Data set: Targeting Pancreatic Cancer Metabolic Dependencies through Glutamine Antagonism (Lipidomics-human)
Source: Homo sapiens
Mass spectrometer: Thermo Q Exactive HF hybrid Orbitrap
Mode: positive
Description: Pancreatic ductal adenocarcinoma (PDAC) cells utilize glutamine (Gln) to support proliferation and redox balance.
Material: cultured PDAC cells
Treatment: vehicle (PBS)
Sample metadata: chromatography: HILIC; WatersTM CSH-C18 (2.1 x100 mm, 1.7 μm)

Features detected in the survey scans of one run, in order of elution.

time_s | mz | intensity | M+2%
202 | 214.1550 | 3.1e4 | -
203 | 215.9784 | 8.6e4 | -
203 | 212.1517 | 6.4e4 | -
203 | 222.0041 | 6.0e4 | -
203 | 216.0802 | 2.4e4 | -
203 | 158.0813 | 2.0e4 | -
205 | 124.0413 | 4.1e4 | -
206 | 196.0757 | 2.0e4 | -
207 | 212.1494 | 6.1e4 | -
207 | 188.1282 | 2.0e4 | -
210 | 194.0605 | 8.0e4 | -
210 | 171.0766 | 3.4e4 | -
210 | 166.0648 | 3.3e4 | -
210 | 225.0150 | 2.9e4 | -
210 | 150.0914 | 2.5e4 | -
210 | 156.1021 | 2.3e4 | -
211 | 190.0533 | 1.4e5 | -
211 | 162.0584 | 1.3e5 | -
211 | 199.0754 | 1.0e5 | -
211 | 212.0404 | 6.8e4 | -
211 | 129.0660 | 6.8e4 | -
211 | 103.0870 | 5.9e4 | -
211 | 136.0217 | 5.8e4 | -
211 | 217.1044 | 3.2e4 | -
211 | 166.0517 | 2.7e4 | -
211 | 77.7686 | 2.4e4 | -
211 | 237.0950 | 2.3e4 | -
213 | 121.5005 | 4.0e4 | -
213 | 218.0812 | 3.5e4 | -
214 | 166.0653 | 4.5e4 | -
214 | 328.1515 | 2.0e4 | -
215 | 160.0758 | 7.0e4 | -
215 | 154.0975 | 2.8e4 | -
216 | 227.1753 | 1.4e5 | -
216 | 267.1448 | 1.0e5 | -
216 | 221.1697 | 7.7e4 | -
218 | 198.0526 | 1.5e5 | -
218 | 222.0525 | 8.5e4 | -
218 | 189.1235 | 3.7e4 | -
218 | 226.0837 | 2.8e4 | -
219 | 270.3150 | 6.9e4 | -
219 | 121.4787 | 2.5e4 | -
220 | 208.1180 | 5.0e4 | -
220 | 155.1067 | 2.5e4 | -
222 | 124.0427 | 3.0e4 | -
224 | 270.9414 | 3.6e4 | -
224 | 158.1176 | 2.1e4 | -
227 | 146.0812 | 4.1e4 | -
227 | 170.0925 | 2.4e4 | -
227 | 213.0948 | 2.1e4 | -
228 | 98.0718 | 1.4e5 | -
228 | 112.0872 | 1.1e5 | -
228 | 122.0715 | 4.7e4 | -
228 | 153.0659 | 3.6e4 | -
228 | 138.0663 | 2.3e4 | -
228 | 120.1021 | 2.0e4 | -
231 | 331.9558 | 3.3e4 | -
231 | 137.0710 | 2.1e4 | -
232 | 110.0604 | 6.2e4 | -
233 | 144.9504 | 3.4e4 | -
235 | 120.0559 | 8.0e4 | -
235 | 144.1020 | 4.6e4 | -
236 | 332.9458 | 2.2e4 | -
237 | 174.0221 | 5.4e4 | -
237 | 143.1544 | 3.9e4 | -
239 | 147.0553 | 3.0e4 | -
239 | 168.1231 | 2.9e4 | -
240 | 180.1020 | 8.9e4 | -
240 | 176.0707 | 8.5e4 | -
240 | 355.0626 | 7.9e4 | -
240 | 145.0134 | 3.2e4 | -
242 | 144.0656 | 8.6e4 | -
242 | 134.0813 | 6.1e4 | -
243 | 194.0812 | 1.5e5 | -
243 | 178.0291 | 3.1e4 | -
244 | 96.0449 | 7.7e4 | -
244 | 330.9480 | 4.5e4 | -
244 | 221.0168 | 4.3e4 | -
246 | 86.0607 | 1.6e5 | -
246 | 116.0709 | 6.2e4 | -
246 | 296.0435 | 2.5e4 | -
246 | 118.0688 | 2.4e4 | -
249 | 77.7369 | 2.1e4 | -
250 | 340.3929 | 6.8e4 | -
251 | 298.0964 | 1.6e5 | -
253 | 131.1085 | 4.6e4 | -
253 | 212.1510 | 4.3e4 | -
253 | 88.0911 | 3.2e4 | -
253 | 89.0866 | 2.0e4 | -
254 | 142.0976 | 3.5e4 | -
254 | 152.0706 | 3.3e4 | -
254 | 121.4569 | 2.9e4 | -
254 | 77.7587 | 2.8e4 | -
254 | 79.0424 | 2.2e4 | -
255 | 114.0553 | 6.7e4 | -
255 | 70.0659 | 3.7e4 | -
255 | 304.2991 | 2.7e4 | -
257 | 181.1084 | 5.8e4 | -
258 | 121.4586 | 3.6e4 | -
258 | 77.7361 | 2.9e4 | -
